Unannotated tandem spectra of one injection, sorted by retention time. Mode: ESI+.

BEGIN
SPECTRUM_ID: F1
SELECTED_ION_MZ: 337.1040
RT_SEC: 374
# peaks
108.0969: 0.086
209.9789: 0.078
218.9252: 0.081
243.1345: 0.086
262.9674: 0.057
276.8879: 0.049
276.9154: 0.042
280.8869: 0.052
289.9003: 0.117
291.9058: 0.068
294.9158: 0.078
294.9831: 0.094
296.8956: 0.052
297.8997: 0.070
301.8989: 0.068
305.0780: 0.065
306.9059: 0.052
314.8989: 0.055
326.8889: 0.060
326.9122: 0.094
330.8746: 0.060
331.9067: 0.060
332.8548: 0.034
335.2709: 0.047
337.1015: 1.000
END

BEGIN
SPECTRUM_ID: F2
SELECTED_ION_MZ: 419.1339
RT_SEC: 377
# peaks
117.9953: 0.027
119.0823: 0.032
163.0397: 0.029
165.0591: 0.034
197.0084: 0.060
229.0488: 0.027
258.9238: 0.038
293.8651: 0.027
303.0480: 0.026
308.9036: 0.026
311.0414: 0.029
316.0344: 0.027
328.0608: 0.057
333.0653: 0.039
336.4032: 0.033
351.1169: 0.036
356.8001: 0.026
358.3725: 0.027
359.0349: 0.026
361.0902: 0.032
370.8796: 0.041
370.9772: 0.030
371.0718: 0.071
371.8383: 0.032
386.0275: 0.038
389.0843: 0.324
390.0934: 0.081
390.8436: 0.030
391.1082: 0.027
391.8649: 0.045
396.1000: 0.027
398.8704: 0.027
404.0809: 0.034
404.1065: 0.054
416.1769: 0.046
419.1280: 1.000
END

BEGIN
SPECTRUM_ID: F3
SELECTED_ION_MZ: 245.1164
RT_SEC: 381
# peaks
117.0678: 0.075
127.0485: 0.098
131.0006: 0.110
131.0500: 0.169
136.0908: 0.078
159.0411: 0.082
161.8996: 0.043
188.0384: 0.102
189.0536: 0.718
190.0587: 0.314
191.0468: 0.094
199.9252: 0.094
202.0630: 0.212
203.0261: 0.090
203.0994: 0.055
227.0703: 0.102
229.0877: 0.102
230.9345: 0.129
245.1199: 1.000
END

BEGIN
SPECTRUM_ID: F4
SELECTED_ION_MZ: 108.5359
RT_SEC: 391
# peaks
88.9527: 0.051
98.4894: 0.061
98.5127: 1.000
106.5202: 0.083
END

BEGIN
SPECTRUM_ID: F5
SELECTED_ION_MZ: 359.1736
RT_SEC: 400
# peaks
91.0392: 0.057
96.9965: 0.051
98.8727: 0.055
118.9165: 0.066
130.9978: 0.062
147.0297: 0.081
151.9786: 0.064
156.0369: 0.215
158.9843: 0.055
161.0307: 0.083
164.9865: 0.057
165.0443: 0.053
170.9959: 0.053
173.0163: 0.116
177.0114: 0.092
182.9985: 0.057
184.9911: 0.055
207.0150: 0.053
228.0601: 0.055
251.0440: 0.099
278.1462: 0.066
298.0115: 0.066
314.8867: 0.064
321.2040: 0.094
327.8770: 0.083
330.8891: 0.055
334.4156: 0.070
336.0544: 0.097
336.8751: 0.059
337.1974: 0.097
338.9171: 0.073
346.8001: 0.062
350.1625: 0.081
354.9052: 0.062
356.9206: 0.088
359.1689: 1.000
END

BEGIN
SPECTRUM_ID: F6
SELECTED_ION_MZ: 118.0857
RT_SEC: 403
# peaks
76.9283: 0.076
118.0850: 1.000
END

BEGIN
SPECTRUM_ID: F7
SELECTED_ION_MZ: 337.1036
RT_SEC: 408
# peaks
83.0880: 0.092
137.0613: 0.083
156.9468: 0.095
165.0140: 0.067
234.8647: 0.102
250.9411: 0.051
256.0450: 0.063
271.7862: 0.146
272.8856: 0.063
278.8603: 0.105
290.9054: 0.073
294.9267: 0.051
297.8946: 0.073
306.9055: 0.108
308.9021: 0.054
312.9091: 0.070
313.2062: 0.060
315.6768: 0.089
330.3907: 0.067
335.1332: 0.203
335.2144: 0.054
337.1020: 1.000
END

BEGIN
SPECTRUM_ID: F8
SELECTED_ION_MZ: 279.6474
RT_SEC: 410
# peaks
79.0534: 0.114
90.9730: 0.124
104.1067: 0.143
112.9750: 0.090
117.9955: 0.105
124.9980: 0.138
148.9998: 0.114
172.9651: 0.114
177.9165: 0.105
184.0687: 0.381
192.0167: 0.081
198.9669: 0.105
205.1622: 0.133
213.9222: 0.114
216.9843: 0.090
217.9888: 0.086
219.1643: 0.133
221.0892: 0.105
226.9502: 0.086
228.9707: 0.105
229.0716: 0.100
230.0826: 0.152
231.9364: 0.195
238.9290: 0.162
240.0952: 1.000
248.0651: 0.176
254.9495: 0.086
270.9481: 0.148
275.9182: 0.095
END

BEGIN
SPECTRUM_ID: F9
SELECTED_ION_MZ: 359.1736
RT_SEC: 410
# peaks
79.0529: 0.070
81.0685: 0.057
97.0320: 0.059
106.0526: 0.059
131.0017: 0.156
156.0366: 0.292
161.0102: 0.057
164.0320: 0.086
175.0296: 0.034
177.0304: 0.045
185.0096: 0.066
194.9435: 0.048
235.8705: 0.086
262.9221: 0.147
263.8696: 0.082
265.2454: 0.039
267.9366: 0.057
272.0687: 0.050
272.9433: 0.043
275.1514: 0.057
288.9189: 0.118
290.9005: 0.086
293.0273: 0.043
297.0445: 0.025
299.8996: 0.050
314.0407: 0.036
315.0098: 0.045
322.9307: 0.039
329.8914: 0.077
332.8859: 0.061
337.2684: 0.041
341.2509: 0.039
354.9157: 0.063
359.1722: 1.000
END

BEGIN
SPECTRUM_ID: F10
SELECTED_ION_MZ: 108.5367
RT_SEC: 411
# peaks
77.9998: 0.202
87.0045: 1.000
87.0326: 0.099
94.9713: 0.099
94.9966: 0.085
96.0101: 0.514
99.0117: 0.096
104.0348: 0.103
END

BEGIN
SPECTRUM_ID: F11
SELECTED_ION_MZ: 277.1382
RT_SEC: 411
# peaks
74.9997: 0.043
81.0703: 0.037
99.0431: 0.034
109.0994: 0.029
120.0216: 0.036
121.0999: 0.027
131.0050: 0.028
136.9320: 0.029
156.0344: 0.261
157.0395: 0.047
158.9235: 0.032
161.1312: 0.032
172.9628: 0.029
176.1529: 0.029
180.9516: 0.027
184.0709: 0.032
189.0058: 0.032
194.1290: 0.039
198.9668: 0.056
203.0209: 0.038
206.9877: 0.028
216.9411: 0.031
229.9905: 0.041
230.0611: 0.039
234.9509: 0.097
248.9393: 0.032
252.9489: 0.032
253.9188: 0.048
253.9578: 0.029
257.9660: 0.079
258.1314: 0.028
262.9999: 0.037
264.2771: 0.041
266.9491: 0.033
275.2841: 0.029
277.1374: 1.000
END

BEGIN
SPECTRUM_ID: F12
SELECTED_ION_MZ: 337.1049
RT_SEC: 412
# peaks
94.0734: 0.056
140.9796: 0.106
166.9693: 0.075
213.8881: 0.075
234.9492: 0.075
242.9028: 0.090
281.0615: 0.069
288.1134: 0.062
298.9171: 0.087
301.9989: 0.047
308.9082: 0.224
312.9155: 0.056
315.1254: 0.072
337.1027: 1.000
END

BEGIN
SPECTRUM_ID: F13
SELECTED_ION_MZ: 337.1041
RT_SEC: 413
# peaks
121.0623: 0.100
135.9561: 0.158
212.8775: 0.096
261.2248: 0.081
267.9167: 0.105
273.0071: 0.096
275.0352: 0.105
276.9096: 0.077
277.0943: 0.077
278.9055: 0.057
279.8850: 0.086
281.9314: 0.124
289.1364: 0.067
290.8850: 0.129
294.8825: 0.077
294.9212: 0.158
300.9074: 0.153
304.8954: 0.144
308.9106: 0.105
311.9195: 0.086
312.9216: 0.134
313.0662: 0.100
316.8857: 0.091
318.8880: 0.177
328.0385: 0.067
328.8757: 0.057
330.9115: 0.062
335.1810: 0.081
337.0996: 1.000
END

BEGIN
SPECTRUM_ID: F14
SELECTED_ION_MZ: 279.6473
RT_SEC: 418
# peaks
81.0695: 0.286
82.0716: 0.330
86.0944: 0.626
104.1057: 0.517
104.1170: 0.374
116.9742: 0.428
118.9225: 1.000
124.9986: 0.363
130.9995: 0.681
148.1948: 0.505
162.9426: 0.308
164.0764: 0.352
164.9534: 0.264
169.0219: 0.341
172.9511: 0.494
178.0551: 0.483
184.0737: 0.670
192.9103: 0.253
192.9544: 0.341
210.9713: 0.450
213.9242: 0.494
216.9789: 0.758
228.9773: 0.483
234.9621: 0.308
237.9198: 0.308
240.1058: 0.428
262.0374: 0.286
272.1399: 0.330
278.1231: 0.363
END

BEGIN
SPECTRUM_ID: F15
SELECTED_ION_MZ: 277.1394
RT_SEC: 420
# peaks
93.0707: 0.103
99.9887: 0.224
102.9723: 0.112
104.1051: 0.107
109.0851: 0.093
109.9159: 0.126
119.0577: 0.093
125.0014: 0.107
131.0018: 0.229
147.0312: 0.126
149.0114: 0.122
156.0276: 0.131
161.1306: 0.103
167.0243: 0.224
170.9846: 0.093
183.9071: 0.107
184.0631: 0.122
195.9142: 0.126
196.1069: 0.150
198.9569: 0.159
200.9606: 0.173
205.1202: 0.135
216.9768: 0.112
217.0074: 0.135
222.0234: 0.131
229.9835: 0.122
230.9288: 0.145
231.9298: 0.187
234.9527: 0.336
235.9479: 0.103
252.9611: 0.257
253.0139: 0.131
258.0349: 0.098
267.9402: 0.131
275.2792: 0.262
277.1357: 1.000
END

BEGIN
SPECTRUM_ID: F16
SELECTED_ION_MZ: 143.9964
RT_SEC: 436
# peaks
84.9599: 0.114
97.9896: 0.086
102.9710: 0.124
104.0090: 0.114
119.9465: 0.052
120.0248: 0.109
121.9687: 0.138
122.0191: 1.000
125.9858: 0.105
143.9951: 0.114
END

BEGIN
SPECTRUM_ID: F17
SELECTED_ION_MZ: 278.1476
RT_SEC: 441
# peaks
81.0686: 0.099
97.0300: 0.066
112.0284: 0.092
123.0183: 0.077
147.0387: 0.103
149.0127: 0.168
154.0177: 0.084
156.0356: 0.271
175.1499: 0.066
194.9448: 0.088
195.0157: 0.062
195.9140: 0.088
198.9589: 0.238
203.0159: 0.073
209.1264: 0.073
213.9293: 0.194
214.8632: 0.073
221.1236: 0.084
222.9193: 0.066
236.9508: 0.110
244.1028: 0.110
248.9377: 0.059
257.9044: 0.084
278.1448: 1.000
END

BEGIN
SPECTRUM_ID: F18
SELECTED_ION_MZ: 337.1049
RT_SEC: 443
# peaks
124.9793: 0.145
133.0948: 0.136
143.0835: 0.077
227.0373: 0.086
237.0268: 0.063
250.9529: 0.050
259.0952: 0.109
290.9054: 0.335
294.9254: 0.208
295.7079: 0.050
306.9125: 0.127
309.9086: 0.158
312.9214: 0.095
315.0505: 0.177
316.0259: 0.086
333.1172: 0.177
334.3868: 0.054
335.2151: 0.091
337.1054: 1.000
END

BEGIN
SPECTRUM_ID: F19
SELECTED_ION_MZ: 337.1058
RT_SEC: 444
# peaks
245.1110: 0.033
252.0615: 0.080
261.8604: 0.069
265.1265: 0.066
270.0761: 0.060
271.9454: 0.063
292.8974: 0.036
295.9144: 0.069
297.8691: 0.080
298.0963: 0.052
304.8965: 0.058
309.9041: 0.047
310.9116: 0.137
312.8803: 0.058
312.9168: 0.055
313.1501: 0.074
323.3855: 0.107
324.0517: 0.071
328.9318: 0.052
330.9072: 0.082
330.9364: 0.099
332.8657: 0.085
337.1040: 1.000
END

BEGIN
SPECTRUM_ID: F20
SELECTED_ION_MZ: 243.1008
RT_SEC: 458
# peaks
128.0612: 0.132
130.0602: 0.050
131.0494: 0.203
155.0914: 0.103
156.0537: 0.083
169.0663: 0.087
180.9177: 0.078
188.0714: 0.211
188.9187: 0.074
189.0528: 0.438
191.9587: 0.091
199.0763: 0.132
199.2231: 0.078
200.0802: 0.078
203.0679: 0.182
213.0663: 0.136
215.0738: 0.099
221.9238: 0.107
229.0819: 0.103
243.1046: 1.000
END

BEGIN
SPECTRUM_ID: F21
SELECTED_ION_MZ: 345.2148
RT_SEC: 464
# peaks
98.0342: 0.057
120.9665: 0.202
135.1159: 0.046
138.9889: 0.057
163.0750: 0.183
199.0478: 0.051
232.1167: 0.062
233.0627: 0.067
233.0914: 0.329
251.0693: 0.073
251.1208: 0.081
282.0306: 0.051
306.0484: 0.046
308.9059: 0.054
335.8901: 0.073
340.1248: 0.102
345.2123: 1.000
END

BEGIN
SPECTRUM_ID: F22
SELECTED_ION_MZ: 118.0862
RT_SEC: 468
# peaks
97.0301: 0.063
118.0862: 1.000
END

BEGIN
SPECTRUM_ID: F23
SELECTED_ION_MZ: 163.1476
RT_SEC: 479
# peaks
78.9281: 0.102
81.0702: 0.180
93.0686: 0.090
107.0876: 0.368
120.0939: 0.060
127.9757: 0.117
143.0248: 0.102
143.9787: 0.113
152.9501: 0.045
159.0316: 0.113
161.0330: 0.135
163.1497: 1.000
END

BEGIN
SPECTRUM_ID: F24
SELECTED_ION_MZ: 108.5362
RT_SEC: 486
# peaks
86.5060: 0.224
87.0036: 0.271
95.0297: 0.155
97.5125: 0.170
98.5114: 1.000
98.6393: 0.126
99.5316: 0.094
103.5248: 0.148
105.0123: 0.047
END

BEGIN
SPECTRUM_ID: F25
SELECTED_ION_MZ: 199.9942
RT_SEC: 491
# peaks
97.0991: 0.476
99.0785: 0.413
117.9902: 0.333
124.9976: 0.381
132.9932: 0.270
146.9626: 0.333
159.1234: 0.286
171.0776: 0.301
174.9655: 0.270
176.0108: 0.333
176.0367: 0.333
176.9812: 1.000
177.9687: 0.254
185.0465: 0.730
193.9739: 0.317
194.9864: 0.301
195.0535: 0.301
196.9919: 0.587
199.9932: 0.984
END

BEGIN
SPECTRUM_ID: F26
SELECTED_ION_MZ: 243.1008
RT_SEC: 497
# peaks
85.1032: 0.106
115.0516: 0.221
123.1185: 0.269
131.0490: 0.471
132.0528: 0.211
143.0003: 0.154
143.0498: 0.298
159.0447: 0.269
173.0604: 0.260
174.0056: 0.231
177.0442: 0.221
184.0880: 0.106
187.0804: 0.269
189.0574: 1.000
201.0639: 0.211
201.1814: 0.327
201.2018: 0.269
202.2111: 0.192
203.0670: 0.211
206.2019: 0.173
207.0726: 0.308
213.0539: 0.404
215.0950: 0.173
218.0668: 0.135
227.0664: 0.231
229.0812: 0.154
230.0258: 0.375
241.0291: 0.327
END

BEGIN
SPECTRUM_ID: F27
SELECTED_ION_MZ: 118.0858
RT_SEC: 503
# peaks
93.9465: 0.088
118.0855: 1.000
END

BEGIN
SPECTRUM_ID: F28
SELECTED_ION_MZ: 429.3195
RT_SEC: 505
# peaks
91.0539: 0.059
121.1090: 0.056
124.9520: 0.040
170.9601: 0.075
194.9078: 0.052
217.1261: 0.042
245.0382: 0.059
259.1216: 0.052
262.9170: 0.080
269.9239: 0.061
294.9072: 0.075
300.8826: 0.049
327.0599: 0.056
327.3194: 0.054
358.2628: 0.068
360.3735: 0.082
361.8908: 0.061
366.3481: 0.075
369.8380: 0.047
374.8475: 0.047
375.8743: 0.056
380.8554: 0.063
381.3591: 0.056
382.8772: 0.056
383.3415: 0.049
383.6625: 0.044
388.8477: 0.044
388.8997: 0.077
397.8384: 0.052
399.3659: 0.073
406.9232: 0.077
407.1657: 0.049
409.8698: 0.173
415.2221: 0.049
419.3657: 0.054
429.3190: 1.000
END

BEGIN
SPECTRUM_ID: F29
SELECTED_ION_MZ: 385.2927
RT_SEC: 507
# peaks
84.9583: 0.083
91.0409: 0.054
210.1186: 0.054
214.0432: 0.060
228.0745: 0.060
243.0566: 0.052
255.0231: 0.052
258.9723: 0.062
267.9943: 0.065
273.0916: 0.065
283.8998: 0.067
285.9039: 0.091
290.8923: 0.117
293.0608: 0.086
300.1066: 0.091
309.3805: 0.096
315.2169: 0.054
316.0639: 0.057
321.2647: 0.054
326.3529: 0.070
329.4002: 0.075
333.0669: 0.052
333.9111: 0.083
337.1325: 0.070
340.0385: 0.091
345.8777: 0.231
353.8502: 0.083
362.8663: 0.067
362.9664: 0.086
363.9815: 0.088
366.1095: 0.119
369.3763: 0.073
370.8835: 0.060
373.2050: 0.083
375.8186: 0.078
385.2926: 1.000
END

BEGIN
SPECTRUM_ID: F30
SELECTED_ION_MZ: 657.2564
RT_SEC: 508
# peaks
193.0596: 0.119
335.1054: 0.098
339.3815: 0.078
367.8789: 0.112
372.3387: 0.085
389.8521: 0.092
393.0282: 0.092
402.8700: 0.119
411.3327: 0.078
427.2014: 0.159
442.2023: 0.115
452.8267: 0.092
469.2258: 0.095
469.4622: 0.081
470.2498: 0.105
473.8159: 0.108
481.1551: 0.146
481.1919: 0.088
494.0196: 0.102
498.1842: 0.129
502.7933: 0.088
550.7861: 0.092
569.2419: 0.227
570.1993: 0.092
570.2342: 0.108
577.3152: 0.092
585.6852: 0.142
595.7924: 0.098
597.2412: 0.925
598.2372: 0.451
608.2021: 0.088
624.0571: 0.088
629.2451: 0.088
648.6946: 0.088
652.6124: 0.085
657.2590: 1.000
END

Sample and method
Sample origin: Citrus sinensis
Instrument: maXis 4G
Preparation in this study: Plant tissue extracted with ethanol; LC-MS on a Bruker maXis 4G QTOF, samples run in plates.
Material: Budwood
Health: Survivor
Strain: Parson Brown
Genotype: rootstock: Sour Orange
Hlb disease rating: 1.5
Title: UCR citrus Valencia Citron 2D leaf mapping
